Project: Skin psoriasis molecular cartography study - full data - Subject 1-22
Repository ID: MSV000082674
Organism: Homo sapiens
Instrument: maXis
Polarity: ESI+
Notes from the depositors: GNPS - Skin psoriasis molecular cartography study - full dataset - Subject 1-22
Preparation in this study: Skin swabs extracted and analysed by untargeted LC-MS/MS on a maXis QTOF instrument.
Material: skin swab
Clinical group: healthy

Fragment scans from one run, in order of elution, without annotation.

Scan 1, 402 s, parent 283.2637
126.1007	151
171.1366	97
283.2602	999

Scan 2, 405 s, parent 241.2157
95.0824	310
97.0948	480
113.1311	101
121.1054	472
138.1382	364
171.1363	287
182.1649	403
205.1981	999
223.2030	496
224.2060	488
224.9446	85
241.2185	906

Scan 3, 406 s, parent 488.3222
133.0884	132
165.0857	85
175.0928	112
177.1047	89
195.1179	155
235.1745	72
255.2260	112
281.1890	115
300.2787	78
338.2096	71
391.3470	999
392.3477	346
393.3425	109
408.3664	198
409.3738	91
413.3211	68
469.1925	69
470.3637	77

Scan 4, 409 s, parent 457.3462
118.1209	166
125.0595	133
143.0778	102
165.1272	135
169.0894	166
229.1531	90
240.1846	100
270.2469	133
283.2712	106
313.2773	98
359.2472	96
414.3831	104
434.1880	84
436.1979	133
438.3512	90
439.3145	84
455.3179	157
457.3488	999

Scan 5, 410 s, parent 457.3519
129.0944	75
151.0953	94
161.1286	90
167.1049	79
170.1496	140
191.0540	96
247.1802	177
271.2450	92
287.1637	79
355.3016	89
383.3183	94
413.1655	94
437.3448	77
439.3449	108
442.3321	87
455.3015	102
455.3525	140
457.3566	999

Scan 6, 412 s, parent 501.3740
89.0573	67
97.0988	79
113.0946	80
113.1332	68
167.0913	88
171.1144	70
175.1119	97
175.1304	92
229.9445	80
230.1529	76
232.0206	71
243.1553	120
254.2458	86
274.1564	104
283.2639	360
295.1441	82
327.2005	92
501.3806	999

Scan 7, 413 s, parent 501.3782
90.0627	64
96.0896	72
133.0848	51
155.0977	76
165.0870	54
191.1711	70
217.1400	58
219.0725	51
221.1376	88
232.1288	57
256.2410	77
263.2390	40
283.2604	258
284.2650	180
304.2383	43
425.3422	46
466.0836	48
501.3749	999

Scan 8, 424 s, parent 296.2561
109.0978	175
111.0795	208
113.1308	241
139.1106	262
163.1507	266
178.1624	160
199.1720	208
236.1375	77
237.2183	930
238.2348	171
239.2308	160
255.2277	645
256.2283	175
256.2635	999
257.2204	179
257.2642	117

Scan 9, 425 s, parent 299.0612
97.1027	160
107.0847	91
135.1116	76
139.1390	148
175.1442	110
219.2133	62
225.0389	291
229.9997	91
239.1142	122
255.2209	131
256.2521	57
257.2739	210
265.0225	124
266.9988	298
283.0318	358
284.0234	67
285.0312	162
299.0598	999

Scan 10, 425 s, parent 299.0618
153.1225	425
207.1247	649
210.0383	375
216.1997	191
226.0556	458
227.0350	408
239.2344	474
248.9860	266
256.2613	200
257.2738	408
265.0232	408
267.0202	641
271.1252	150
281.0493	999
282.0542	400
283.0274	425
284.0358	308
289.0003	333

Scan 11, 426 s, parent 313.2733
95.0825	12
97.1002	16
109.1046	21
192.0079	12
201.1893	13
225.0418	37
257.2502	13
265.0147	15
266.9990	44
268.9926	12
276.2651	11
281.0516	26
282.0485	11
283.0274	60
299.0605	154
300.0624	84
301.0567	25
313.2717	999

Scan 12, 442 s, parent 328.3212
93.0708	147
145.1032	76
199.1533	27
207.1343	79
256.2675	115
263.2791	68
310.3079	92
326.2672	67
328.3177	999

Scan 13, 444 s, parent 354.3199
95.0143	212
109.1031	110
111.0623	136
131.0820	109
132.1004	91
147.0830	96
149.1000	109
163.1198	90
181.1183	93
213.1596	114
245.2198	88
284.2470	84
307.2236	114
311.2797	103
313.2921	425
331.3035	999
332.3034	270
354.3169	891

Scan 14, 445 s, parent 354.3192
95.0186	68
99.0814	69
105.0406	78
113.0721	73
127.0931	73
131.0893	141
135.0807	138
175.1104	89
243.1844	72
243.2118	83
268.1618	74
313.2880	193
314.2885	117
331.3001	999
332.3039	209
349.3054	83
350.3280	77
354.3165	789

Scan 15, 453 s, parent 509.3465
89.0584	15
133.0884	15
167.1063	16
168.0411	12
177.1096	14
203.1395	9
239.2385	13
283.1777	19
299.2944	9
448.3419	9
449.3755	17
455.3270	9
467.3304	9
493.3397	9
493.4107	146
494.4136	35
507.3312	46
509.3441	999

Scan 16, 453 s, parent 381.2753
161.1342	34
164.1058	33
169.0813	40
195.0955	47
209.1124	34
212.1433	36
233.2273	49
239.2376	35
251.0466	47
255.2025	31
263.0829	36
293.2290	42
324.1489	30
333.2495	31
338.3451	35
379.2409	42
379.3099	56
381.2747	999

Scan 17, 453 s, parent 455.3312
115.0697	24
127.0738	47
137.0696	26
151.0946	32
152.0976	24
181.1607	25
231.1429	28
265.1147	26
276.1769	25
283.2666	23
304.1838	26
329.1383	28
375.3523	133
376.3533	34
378.2143	27
383.2224	27
453.3175	51
455.3358	999

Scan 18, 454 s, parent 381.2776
99.0912	94
107.0960	59
134.1051	80
179.1794	108
199.1510	57
205.1923	62
243.2110	63
255.2083	52
257.2476	56
287.1386	57
313.1974	63
321.2374	68
344.2873	59
362.2837	61
362.3362	63
379.1773	88
379.3258	82
381.2759	999

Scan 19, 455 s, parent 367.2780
115.0794	653
125.0816	807
205.2027	999
249.1128	564
254.1483	884
283.8654	423
305.2831	564
333.2783	461
334.0392	269
365.2705	845
365.3176	461

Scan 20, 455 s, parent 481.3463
125.0520	227
165.1143	182
177.1121	185
181.0770	122
209.0785	122
223.1363	140
225.1173	230
252.2148	179
263.2327	155
283.2593	110
297.2806	128
309.1250	152
313.2856	194
396.2983	107
466.3776	131
479.3012	188
479.3774	110
481.3481	999

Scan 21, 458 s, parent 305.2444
206.1194	999
241.1807	843
245.1652	980

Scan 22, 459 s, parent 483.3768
95.0862	73
97.0691	63
124.0865	66
126.0219	51
126.0646	50
179.1840	70
193.1272	52
201.1705	65
211.0673	74
235.1259	51
236.1809	57
251.1220	70
266.2531	60
311.3001	104
413.2592	52
481.2426	56
481.3540	256
483.3766	999

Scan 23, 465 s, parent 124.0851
83.0611	28
124.0863	999

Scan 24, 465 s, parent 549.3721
117.0953	250
124.0903	178
147.0504	223
163.1417	192
167.1456	183
179.1451	263
234.0197	232
237.0770	205
294.1317	214
311.2974	379
312.2961	531
340.2939	196
382.3018	205
385.3494	183
400.2078	227
423.3289	299
430.3744	241
547.3641	999

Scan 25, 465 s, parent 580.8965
89.0579	42
133.0851	82
311.2950	999
312.2978	244
313.3000	40
580.8999	47

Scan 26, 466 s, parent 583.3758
89.0583	72
133.0892	34
166.0880	32
177.1130	64
211.1154	39
239.1454	31
311.2934	999
312.2955	273
313.2970	32
355.3278	50
467.3544	33
557.3685	34
569.3326	36
580.8975	44
581.4058	41
583.3779	371

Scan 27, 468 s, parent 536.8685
133.0853	64
166.0922	31
177.1106	38
309.2752	41
311.2946	999
312.2977	205

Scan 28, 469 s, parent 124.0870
123.0903	92
123.9635	6
124.0369	100
124.0866	999

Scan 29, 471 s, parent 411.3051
93.0709	73
99.0786	59
109.1026	174
121.0975	60
133.0941	58
159.1116	83
161.0780	62
163.0128	57
173.1313	89
255.2167	105
269.2256	61
275.2748	112
291.2665	66
394.3167	59
395.3601	64
409.2162	62
409.2823	75
411.3061	999

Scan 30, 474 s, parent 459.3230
118.0882	61
163.1440	44
171.0161	56
197.0764	46
212.1246	49
285.1324	46
293.2329	43
308.2554	55
311.1085	47
389.3434	40
415.3427	70
415.3734	41
416.3655	36
423.3723	70
444.3028	49
456.3481	36
457.3260	43
459.3236	999
